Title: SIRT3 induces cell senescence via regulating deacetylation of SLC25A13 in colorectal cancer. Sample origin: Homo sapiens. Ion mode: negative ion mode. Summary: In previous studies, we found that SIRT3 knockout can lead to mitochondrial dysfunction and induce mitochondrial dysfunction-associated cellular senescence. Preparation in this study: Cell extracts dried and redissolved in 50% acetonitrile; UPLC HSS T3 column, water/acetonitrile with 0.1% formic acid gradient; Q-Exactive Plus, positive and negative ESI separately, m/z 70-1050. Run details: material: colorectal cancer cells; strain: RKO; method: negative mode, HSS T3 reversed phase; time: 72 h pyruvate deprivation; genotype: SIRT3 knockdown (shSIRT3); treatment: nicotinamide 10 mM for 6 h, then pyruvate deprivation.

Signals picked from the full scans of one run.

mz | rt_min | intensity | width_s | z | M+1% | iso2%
418.0911 | 8.28 | 2.1e5 | 4 | - | - | -
127.0382 | 8.28 | 1.7e5 | 143 | - | - | -
457.1132 | 8.30 | 2.1e6 | 4 | 1 | 18 | -
784.1470 | 8.30 | 1.8e6 | 43 | 1 | 33 | -
369.0512 | 8.30 | 6.3e5 | 6 | - | - | -
171.0547 | 8.30 | 5.3e5 | 4 | - | - | -
318.1083 | 8.30 | 4.9e5 | 4 | - | - | -
249.0326 | 8.30 | 4.6e5 | 4 | - | - | -
228.0500 | 8.30 | 4.4e5 | 5 | - | - | -
307.0925 | 8.30 | 4.0e5 | 4 | - | - | -
244.9741 | 8.30 | 3.0e5 | 5 | - | - | -
144.0437 | 8.30 | 2.4e5 | 7 | - | - | -
689.3098 | 8.30 | 2.2e5 | 4 | - | - | -
342.1656 | 8.31 | 7.2e5 | 6 | - | - | -
243.1702 | 8.31 | 6.7e5 | 9 | - | - | -
233.9292 | 8.31 | 5.3e5 | 128 | - | - | -
117.0538 | 8.33 | 1.0e6 | 6 | - | - | -
276.0865 | 8.33 | 5.6e5 | 4 | - | - | -
462.1537 | 8.33 | 4.0e5 | 6 | - | - | -
501.1643 | 8.33 | 2.5e5 | 4 | - | - | -
313.0980 | 8.35 | 5.2e5 | 4 | - | - | -
199.0709 | 8.35 | 1.9e5 | 6 | - | - | -
163.0383 | 8.35 | 1.7e5 | 19 | - | - | -
219.0499 | 8.35 | 1.6e5 | 102 | - | - | -
375.1294 | 8.36 | 2.1e6 | 4 | - | - | -
255.0875 | 8.36 | 1.4e6 | 5 | - | - | -
222.0758 | 8.36 | 1.3e6 | 5 | - | - | -
368.0194 | 8.36 | 1.1e6 | 5 | - | - | -
303.0644 | 8.36 | 9.6e5 | 7 | - | - | -
271.1653 | 8.36 | 7.6e5 | 4 | - | - | -
230.0657 | 8.36 | 4.8e5 | 8 | - | - | -
245.0590 | 8.36 | 3.2e5 | 5 | - | - | -
192.0320 | 8.36 | 2.6e5 | 4 | - | - | -
380.0738 | 8.36 | 2.6e5 | 4 | - | - | -
309.1114 | 8.36 | 1.8e5 | 6 | - | - | -
306.0373 | 8.38 | 1.1e6 | 5 | - | - | -
404.1480 | 8.38 | 3.1e5 | 5 | - | - | -
331.1498 | 8.38 | 2.2e5 | 5 | - | - | -
274.0924 | 8.38 | 1.9e5 | 8 | - | - | -
99.0181 | 8.40 | 8.0e5 | 45 | - | - | -
103.0018 | 8.40 | 6.9e5 | 6 | - | - | -
252.0865 | 8.40 | 6.8e5 | 4 | - | - | -
130.0127 | 8.40 | 5.8e5 | 4 | - | - | -
116.0698 | 8.40 | 4.4e5 | 6 | - | - | -
224.0550 | 8.40 | 3.5e5 | 6 | - | - | -
139.0131 | 8.40 | 3.2e5 | 16 | - | - | -
159.0394 | 8.40 | 2.0e5 | 26 | - | - | -
156.0397 | 8.40 | 1.7e5 | 64 | - | - | -
145.0236 | 8.40 | 1.6e5 | 11 | - | - | -
402.0960 | 8.41 | 1.8e6 | 6 | 1 | 17 | -
214.0707 | 8.43 | 1.6e6 | 6 | 1 | 9 | -
447.1903 | 8.43 | 9.1e5 | 4 | - | - | -
432.1064 | 8.43 | 4.1e5 | 4 | - | - | -
78.9170 | 8.43 | 2.5e5 | 34 | - | - | -
316.1499 | 8.43 | 2.3e5 | 4 | - | - | -
837.0578 | 8.43 | 1.7e5 | 59 | - | - | -
374.1377 | 8.43 | 1.6e5 | 5 | - | - | -
335.9834 | 8.44 | 1.9e6 | 4 | - | - | -
289.9780 | 8.44 | 7.2e5 | 4 | - | - | -
148.0419 | 8.44 | 6.5e5 | 4 | - | - | -
437.0850 | 8.44 | 5.4e5 | 7 | - | - | -
258.0407 | 8.44 | 5.2e5 | 4 | - | - | -
287.1237 | 8.44 | 4.8e5 | 4 | - | - | -
369.9635 | 8.44 | 4.7e5 | 4 | - | - | -
477.1642 | 8.44 | 4.3e5 | 5 | - | - | -
291.9786 | 8.44 | 4.2e5 | 4 | - | - | -
159.8769 | 8.44 | 2.6e5 | 51 | - | - | -
164.8344 | 8.44 | 2.5e5 | 6 | - | - | -
358.1970 | 8.44 | 2.5e5 | 7 | - | - | -
339.1006 | 8.44 | 2.3e5 | 6 | - | - | -
453.0803 | 8.44 | 2.3e5 | 6 | - | - | -
250.1073 | 8.46 | 9.3e5 | 4 | - | - | -
206.0478 | 8.46 | 7.4e5 | 6 | - | - | -
277.1546 | 8.46 | 7.1e5 | 5 | - | - | -
838.4281 | 8.46 | 5.8e5 | 3 | - | - | -
311.0874 | 8.46 | 3.9e5 | 4 | - | - | -
400.0455 | 8.46 | 3.2e5 | 6 | - | - | -
168.0397 | 8.46 | 2.9e5 | 55 | - | - | -
353.0468 | 8.46 | 2.4e5 | 5 | - | - | -
205.0339 | 8.46 | 1.6e5 | 70 | - | - | -
285.8818 | 8.48 | 5.7e5 | 4 | - | - | -
416.1484 | 8.48 | 4.7e5 | 3 | - | - | -
200.9882 | 8.48 | 4.5e5 | 4 | - | - | -
441.8402 | 8.48 | 3.5e5 | 4 | - | - | -
321.0900 | 8.48 | 3.1e5 | 9 | - | - | -
479.1948 | 8.48 | 2.5e5 | 4 | - | - | -
221.0666 | 8.48 | 2.5e5 | 36 | - | - | -
220.0635 | 8.50 | 9.2e5 | 4 | - | - | -
374.1012 | 8.50 | 7.3e5 | 5 | - | - | -
94.0280 | 8.50 | 2.4e5 | 98 | - | - | -
196.9933 | 8.50 | 2.0e5 | 4 | - | - | -
274.9360 | 8.50 | 1.6e5 | 31 | - | - | -
202.1083 | 8.51 | 1.5e6 | 4 | - | - | -
212.0914 | 8.51 | 1.4e6 | 5 | - | - | -
233.1018 | 8.51 | 4.6e5 | 5 | - | - | -
98.0593 | 8.51 | 2.3e5 | 8 | - | - | -
201.0757 | 8.51 | 2.0e5 | 106 | - | - | -
198.0758 | 8.51 | 1.9e5 | 8 | - | - | -
333.0749 | 8.51 | 1.8e5 | 7 | - | - | -
154.0128 | 8.51 | 1.7e5 | 39 | - | - | -
